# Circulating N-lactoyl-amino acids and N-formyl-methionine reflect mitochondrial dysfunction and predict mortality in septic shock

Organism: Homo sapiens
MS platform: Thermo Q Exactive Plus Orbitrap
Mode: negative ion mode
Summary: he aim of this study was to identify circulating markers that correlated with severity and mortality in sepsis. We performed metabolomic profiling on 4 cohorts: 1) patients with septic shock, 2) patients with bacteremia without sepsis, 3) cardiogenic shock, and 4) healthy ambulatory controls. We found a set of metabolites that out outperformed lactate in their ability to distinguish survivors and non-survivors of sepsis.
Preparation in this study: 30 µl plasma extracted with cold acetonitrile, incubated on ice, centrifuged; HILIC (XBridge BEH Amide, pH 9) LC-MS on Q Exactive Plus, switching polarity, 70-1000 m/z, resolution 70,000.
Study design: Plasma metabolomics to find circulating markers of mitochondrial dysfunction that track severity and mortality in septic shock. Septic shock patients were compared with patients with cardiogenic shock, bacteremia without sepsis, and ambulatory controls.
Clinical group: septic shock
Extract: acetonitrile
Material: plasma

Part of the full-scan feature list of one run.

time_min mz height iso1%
6.00 349.040 5.5e5 -
6.00 277.054 3.6e5 -
6.00 211.030 2.8e5 -
6.00 429.023 2.7e5 -
6.00 514.051 2.3e5 -
6.00 967.968 1.9e5 -
6.00 386.771 1.8e5 -
6.00 113.036 1.6e5 -
6.00 126.017 1.5e5 -
6.02 213.049 6.4e5 -
6.02 223.130 2.2e5 -
6.02 676.993 1.7e5 -
6.02 387.277 1.7e5 -
6.02 87.045 1.4e5 -
6.03 241.093 4.1e5 -
6.03 305.199 2.5e5 -
6.03 126.006 1.9e5 -
6.03 85.030 9.6e4 -
6.05 237.049 1.3e6 -
6.05 357.042 9.4e5 -
6.05 141.001 8.9e5 -
6.05 141.029 7.4e5 -
6.05 319.052 6.5e5 -
6.05 439.045 5.3e5 -
6.05 113.024 4.1e5 -
6.05 521.048 3.6e5 -
6.05 267.072 1.9e5 -
6.05 123.026 1.5e5 -
6.07 606.971 3.9e5 -
6.07 204.971 3.3e5 -
6.07 185.076 2.2e5 -
6.07 71.014 1.4e5 -
6.09 228.049 1.1e6 -
6.09 182.013 1.0e6 -
6.09 119.017 9.6e5 -
6.09 332.035 7.9e5 -
6.09 179.038 6.9e5 -
6.09 168.078 6.2e5 -
6.09 250.081 4.5e5 -
6.09 414.037 4.5e5 -
6.09 128.035 4.0e5 -
6.09 97.027 3.1e5 -
6.09 96.009 1.6e5 -
6.09 74.025 1.1e5 -
6.13 142.996 1.1e6 -
6.13 140.109 4.5e5 -
6.13 647.972 3.7e5 54
6.13 845.967 2.2e5 -
6.13 628.979 2.2e5 -
6.13 782.958 1.4e5 -
6.15 750.980 1.1e6 13
6.15 614.986 1.1e6 -
6.15 428.022 1.1e6 -
6.15 140.998 1.1e6 -
6.15 575.997 1.0e6 31
6.15 305.038 9.5e5 -
6.15 209.004 8.6e5 -
6.15 680.958 8.5e5 -
6.15 223.029 8.1e5 -
6.15 533.992 6.2e5 36
6.15 545.973 5.0e5 -
6.15 688.974 4.3e5 -
6.15 347.021 4.3e5 -
6.15 860.995 4.3e5 -
6.15 155.033 3.6e5 -
6.15 387.060 3.6e5 -
6.15 686.018 3.4e5 -
6.15 79.451 3.3e5 -
6.15 73.002 3.0e5 -
6.15 884.957 2.8e5 -
6.15 966.958 2.4e5 -
6.15 343.124 2.3e5 -
6.15 328.000 2.3e5 -
6.15 774.941 2.1e5 -
6.15 280.979 1.9e5 -
6.15 362.982 1.4e5 -
6.15 91.226 9.9e4 -
6.17 141.035 1.3e6 -
6.17 762.961 8.5e5 -
6.17 141.041 7.8e5 -
6.17 778.992 7.2e5 -
6.17 717.044 6.6e5 -
6.17 657.499 6.1e5 -
6.17 710.481 5.1e5 -
6.17 594.990 4.7e5 -
6.17 885.964 4.6e5 -
6.17 553.012 4.4e5 -
6.17 592.029 4.4e5 -
6.17 575.495 3.9e5 -
6.17 838.043 3.6e5 -
6.17 967.966 3.4e5 -
6.17 955.986 3.3e5 -
6.17 183.014 3.1e5 -
6.17 223.130 2.3e5 -
6.17 223.057 2.1e5 -
6.17 82.114 1.7e5 -
6.17 756.040 1.6e5 -
6.17 117.259 1.4e5 -
6.19 360.040 1.1e6 -
6.19 635.040 8.4e5 -
6.19 780.000 8.2e5 -
6.19 832.983 6.1e5 -
6.19 862.003 5.8e5 -
6.19 873.985 4.9e5 -
6.19 606.049 4.4e5 -
6.19 721.959 4.4e5 -
6.19 469.002 3.2e5 -
6.19 944.006 2.8e5 -
6.19 101.011 1.2e5 -
6.19 70.451 1.2e5 -
6.21 256.055 1.1e6 -
6.21 697.998 1.1e6 49
6.21 961.047 8.5e5 -
6.21 442.043 8.4e5 -
6.21 127.997 7.3e5 -
6.21 524.046 5.6e5 -
6.21 196.034 5.2e5 -
6.21 739.502 4.8e5 -
6.21 768.021 4.2e5 -
6.21 891.025 2.8e5 -
6.21 729.975 2.6e5 66
6.21 108.007 2.4e5 -
6.21 799.047 1.9e5 -
6.21 768.522 1.8e5 -
6.23 668.978 1.2e6 -
6.23 373.010 1.2e6 -
6.23 844.964 1.2e6 -
6.23 627.976 1.1e6 -
6.23 82.003 1.1e6 -
6.23 264.016 1.0e6 26
6.23 926.967 1.0e6 -
6.23 696.989 1.0e6 -
6.23 452.014 9.7e5 -
6.23 985.008 9.0e5 -
6.23 586.974 8.4e5 -
6.23 791.982 8.2e5 70
6.23 920.045 4.9e5 -
6.23 635.992 4.5e5 -
6.23 76.257 4.4e5 -
6.23 803.962 4.3e5 -
6.23 106.986 3.7e5 -
6.23 616.997 3.5e5 -
6.23 914.986 3.5e5 -
6.23 727.019 3.5e5 -
6.23 616.020 3.3e5 -
6.23 565.969 3.2e5 -
6.23 628.477 3.1e5 -
6.23 81.991 3.0e5 -
6.23 897.509 2.7e5 -
6.23 96.759 2.7e5 -
6.23 587.476 2.4e5 -
6.23 639.957 2.2e5 -
6.23 126.017 1.5e5 -
6.23 88.563 1.4e5 -
6.25 532.983 9.1e5 -
6.25 450.980 8.9e5 -
6.25 411.991 7.1e5 29
6.25 553.989 5.0e5 -
6.25 598.955 5.0e5 -
6.25 321.130 2.4e5 -
6.25 504.972 1.6e5 -
6.26 401.130 1.1e6 -
6.26 368.977 7.9e5 -
6.26 413.170 7.9e5 -
6.26 786.923 2.4e5 -
6.28 262.105 1.1e6 -
6.28 204.971 1.0e6 -
6.28 87.009 9.2e5 -
6.28 168.078 8.8e5 -
6.28 286.974 7.1e5 -
6.28 359.120 6.4e5 -
6.28 104.036 5.2e5 -
6.28 125.024 4.0e5 -
6.28 352.946 2.5e5 -
6.28 269.088 2.2e5 -
6.28 255.233 1.8e5 -
6.28 191.056 1.4e5 -
6.30 149.045 7.4e5 -
6.30 112.052 6.6e5 -
6.30 261.059 5.8e5 -
6.30 581.044 5.2e5 27
6.30 143.035 2.8e5 -
6.30 131.035 2.6e5 -
6.30 131.046 2.5e5 -
6.30 166.984 2.1e5 -
6.30 348.999 2.1e5 -
6.30 71.014 1.9e5 -
6.30 159.030 1.2e5 -
6.30 103.004 1.2e5 -
6.30 121.044 1.1e5 -
6.30 175.025 1.0e5 -
6.30 605.006 1.0e5 -
6.30 687.009 9.8e4 -
6.30 663.047 9.6e4 -
6.30 267.072 9.2e4 -
6.30 99.045 9.1e4 -
6.30 238.093 6.9e4 -
6.30 477.146 5.4e4 -
6.32 649.095 1.4e6 51
6.32 166.015 1.2e6 -
